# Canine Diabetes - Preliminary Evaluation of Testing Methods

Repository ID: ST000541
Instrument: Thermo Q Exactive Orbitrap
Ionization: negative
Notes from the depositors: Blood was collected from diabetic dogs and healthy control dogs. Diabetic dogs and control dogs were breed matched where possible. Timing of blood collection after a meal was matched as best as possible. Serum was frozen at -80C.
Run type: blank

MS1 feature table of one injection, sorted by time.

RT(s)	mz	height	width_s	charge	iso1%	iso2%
949	186.0784	9.3e4	1	-	-	-
949	171.0673	9.3e4	1	-	-	-
949	147.0674	7.9e4	1	-	-	-
949	172.0628	7.0e4	1	-	-	-
949	194.9734	6.7e4	1	-	-	-
949	150.0670	6.1e4	1	-	-	-
949	134.0725	6.0e4	1	-	-	-
949	175.0624	5.9e4	2	-	-	-
949	155.0363	5.7e4	1	-	-	-
949	184.0626	5.2e4	1	-	-	-
949	198.0782	4.6e4	1	-	-	-
949	144.0565	4.6e4	1	-	-	-
949	196.0626	3.7e4	2	-	-	-
949	189.0781	3.7e4	1	-	-	-
949	173.0466	3.6e4	1	-	-	-
949	159.0311	3.6e4	2	-	-	-
949	190.0732	3.6e4	1	-	-	-
949	82.0294	3.3e4	1	-	-	-
949	125.9290	3.3e4	2	-	-	-
949	160.0628	3.3e4	1	-	-	-
949	170.0471	3.1e4	1	-	-	-
949	187.0622	3.0e4	1	-	-	-
949	196.9717	3.0e4	2	-	-	-
949	121.0405	2.9e4	2	-	-	-
949	169.0519	2.9e4	2	-	-	-
949	182.0472	2.8e4	1	-	-	-
949	162.0673	2.7e4	1	-	-	-
949	160.0516	2.7e4	2	-	-	-
949	140.0467	2.6e4	2	-	-	-
949	146.0360	2.6e4	1	-	-	-
949	161.0831	2.6e4	1	-	-	-
949	146.0723	2.5e4	1	-	-	-
949	142.9821	2.4e4	5	-	-	-
949	213.0896	2.4e4	1	-	-	-
949	147.0311	2.4e4	3	-	-	-
949	104.0251	5.2e4	1	-	-	-
949	133.0406	3.3e4	2	-	-	-
949	163.9313	3.2e4	5	-	-	-
949	173.0825	3.1e4	2	-	-	-
949	100.9051	2.6e4	10	-	-	-
950	318.7788	6.4e4	98	-	-	-
950	144.9694	2.4e4	3	-	-	-
950	101.9410	2.6e4	3	-	-	-
951	164.8388	2.5e4	2	-	-	-
951	104.9287	1.1e5	249	-	-	-
951	150.8894	3.0e4	1	-	-	-
951	354.8287	3.4e4	2	-	-	-
951	329.2332	2.5e4	5	-	-	-
952	338.7610	4.5e4	4	-	-	-
952	95.0249	4.7e4	1	-	-	-
952	156.0566	3.3e4	1	-	-	-
952	324.8337	3.0e4	6	-	-	-
952	202.0734	2.8e4	2	-	-	-
952	93.0203	2.7e4	2	-	-	-
952	104.0252	1.3e5	1	-	-	-
952	91.0298	1.3e5	2	-	-	-
952	117.0598	9.6e4	3	-	-	-
952	138.0671	5.4e4	1	-	-	-
952	97.0405	4.8e4	1	-	-	-
952	155.0363	4.1e4	2	-	-	-
952	80.0250	3.4e4	2	-	-	-
952	121.0405	3.2e4	2	-	-	-
952	144.0315	3.0e4	2	-	-	-
952	79.0296	3.0e4	1	-	-	-
952	167.0365	2.8e4	1	-	-	-
952	182.0474	2.8e4	1	-	-	-
952	210.0786	2.8e4	1	-	-	-
952	146.0361	2.8e4	1	-	-	-
952	196.9720	2.4e4	1	-	-	-
953	90.9331	1.0e5	122	-	-	-
953	83.9301	3.6e4	13	-	-	-
953	82.9536	3.4e4	1	-	-	-
953	112.9987	1.1e5	14	-	-	-
953	116.7956	1.0e5	2	-	-	-
953	284.8413	4.7e4	3	-	-	-
954	117.0632	6.4e4	1	-	-	-
954	134.0723	4.6e4	2	-	-	-
954	162.0672	4.3e4	1	-	-	-
954	155.0363	3.7e4	1	-	-	-
954	121.0043	3.1e4	9	-	-	-
954	173.0466	2.8e4	2	-	-	-
954	119.9241	4.8e4	31	-	-	-
954	792.5282	2.7e4	1	-	-	-
954	90.0093	8.5e4	1	-	-	-
954	190.0735	3.5e4	1	-	-	-
954	95.0248	3.3e4	3	-	-	-
954	182.9502	3.0e4	1	-	-	-
954	113.0354	2.6e4	1	-	-	-
955	150.9343	4.5e4	7	-	-	-
955	196.9717	3.3e4	1	-	-	-
955	164.0464	3.1e4	1	-	-	-
955	222.8471	2.4e4	1	-	-	-
955	314.0792	3.5e4	2	-	-	-
955	219.8532	6.2e4	71	-	-	-
956	128.8814	4.3e4	61	-	-	-
956	150.0307	2.9e4	2	-	-	-
956	221.8492	2.6e4	5	-	-	-
956	185.9159	9.7e4	207	-	-	-
956	159.0674	9.3e4	1	-	-	-
956	175.0624	6.5e4	1	-	-	-
956	144.0567	6.4e4	2	-	-	-
956	155.0364	6.2e4	1	-	-	-
956	134.0725	6.2e4	1	-	-	-
956	184.0627	5.5e4	1	-	-	-
956	150.0672	5.0e4	1	-	-	-
956	121.0406	4.7e4	1	-	-	-
956	164.0466	4.4e4	1	-	-	-
956	210.0782	3.9e4	1	-	-	-
956	177.0782	3.7e4	1	-	-	-
956	173.0826	3.6e4	1	-	-	-
956	135.0311	3.5e4	5	-	-	-
956	189.0780	3.4e4	1	-	-	-
956	160.0627	3.1e4	1	-	-	-
956	188.0576	3.1e4	1	-	-	-
956	147.0309	3.1e4	3	-	-	-
956	90.9808	2.9e4	19	-	-	-
956	112.9542	2.5e4	19	-	-	-
957	182.9212	6.2e4	116	-	-	-
957	340.8591	4.5e4	14	-	-	-
957	748.5141	2.5e4	3	-	-	-
957	116.7951	1.1e5	1	-	-	-
957	117.0599	1.0e5	2	-	-	-
957	101.9409	2.4e4	4	-	-	-
958	220.8489	1.5e5	194	-	-	-
958	90.0094	1.1e5	1	-	-	-
958	159.0675	1.0e5	2	-	-	-
958	147.0675	7.7e4	2	-	-	-
958	104.0252	7.5e4	1	-	-	-
958	172.0629	7.5e4	2	-	-	-
958	186.0784	7.5e4	1	-	-	-
958	150.0671	7.0e4	1	-	-	-
958	134.0725	6.7e4	1	-	-	-
958	191.0573	6.1e4	2	-	-	-
958	161.0464	6.1e4	2	-	-	-
958	138.0671	5.9e4	1	-	-	-
958	184.0626	5.4e4	1	-	-	-
958	120.0203	5.3e4	2	-	-	-
958	198.0783	4.7e4	2	-	-	-
958	82.0294	4.7e4	2	-	-	-
958	170.0472	4.7e4	3	-	-	-
958	95.0249	4.6e4	2	-	-	-
958	187.0624	4.5e4	3	-	-	-
958	196.0626	4.4e4	1	-	-	-
958	202.0733	3.9e4	2	-	-	-
958	140.0466	3.9e4	1	-	-	-
958	146.0725	3.7e4	1	-	-	-
958	146.0553	3.7e4	1	-	-	-
958	189.0780	3.6e4	1	-	-	-
958	177.0782	3.5e4	2	-	-	-
958	160.0629	3.4e4	1	-	-	-
958	214.0736	3.4e4	2	-	-	-
958	225.0894	3.3e4	1	-	-	-
958	173.0466	3.3e4	2	-	-	-
958	213.0893	3.3e4	2	-	-	-
958	169.0519	3.2e4	2	-	-	-
958	130.8780	3.2e4	3	-	-	-
958	133.0407	3.1e4	1	-	-	-
958	159.0311	2.9e4	2	-	-	-
958	204.9347	2.6e4	2	-	-	-
958	204.0889	2.6e4	2	-	-	-
958	96.0564	2.6e4	1	-	-	-
958	875.4915	2.4e4	2	-	-	-
958	332.8463	4.5e4	14	-	-	-
958	127.8973	2.4e4	4	-	-	-
958	116.7984	5.7e4	2	-	-	-
958	175.0625	5.8e4	2	-	-	-
958	155.0363	4.7e4	1	-	-	-
958	141.0208	3.9e4	1	-	-	-
958	138.9706	3.6e4	10	-	-	-
958	210.0784	2.9e4	1	-	-	-
958	117.0289	2.9e4	2	-	-	-
958	144.0316	2.8e4	3	-	-	-
958	183.0675	2.7e4	2	-	-	-
958	168.0313	2.4e4	2	-	-	-
958	354.8285	3.5e4	22	-	-	-
959	286.8409	9.1e4	116	-	-	-
959	197.9630	2.6e4	4	-	-	-
959	320.7748	3.4e4	3	-	-	-
960	846.5641	2.5e4	3	-	-	-
960	257.8454	1.0e5	136	-	-	-
960	330.8987	3.0e4	2	-	-	-
960	94.9804	2.9e4	5	-	-	-
960	150.0307	3.1e4	4	-	-	-
961	125.0358	3.7e4	2	-	-	-
961	167.0365	2.9e4	2	-	-	-
961	149.9190	2.8e4	1	-	-	-
961	134.0359	1.4e5	2	-	-	-
961	91.0297	1.1e5	2	-	-	-
961	171.0674	1.0e5	2	-	-	-
961	108.0202	9.3e4	2	-	-	-
961	159.0675	8.4e4	2	-	-	-
961	147.0674	7.6e4	1	-	-	-
961	186.0784	7.6e4	2	-	-	-
961	172.0628	6.6e4	2	-	-	-
961	194.9735	6.4e4	3	-	-	-
961	119.0247	5.9e4	1	-	-	-
961	155.0363	5.5e4	1	-	-	-
961	138.0671	5.4e4	2	-	-	-
961	134.0724	5.4e4	2	-	-	-
961	120.0203	5.2e4	1	-	-	-
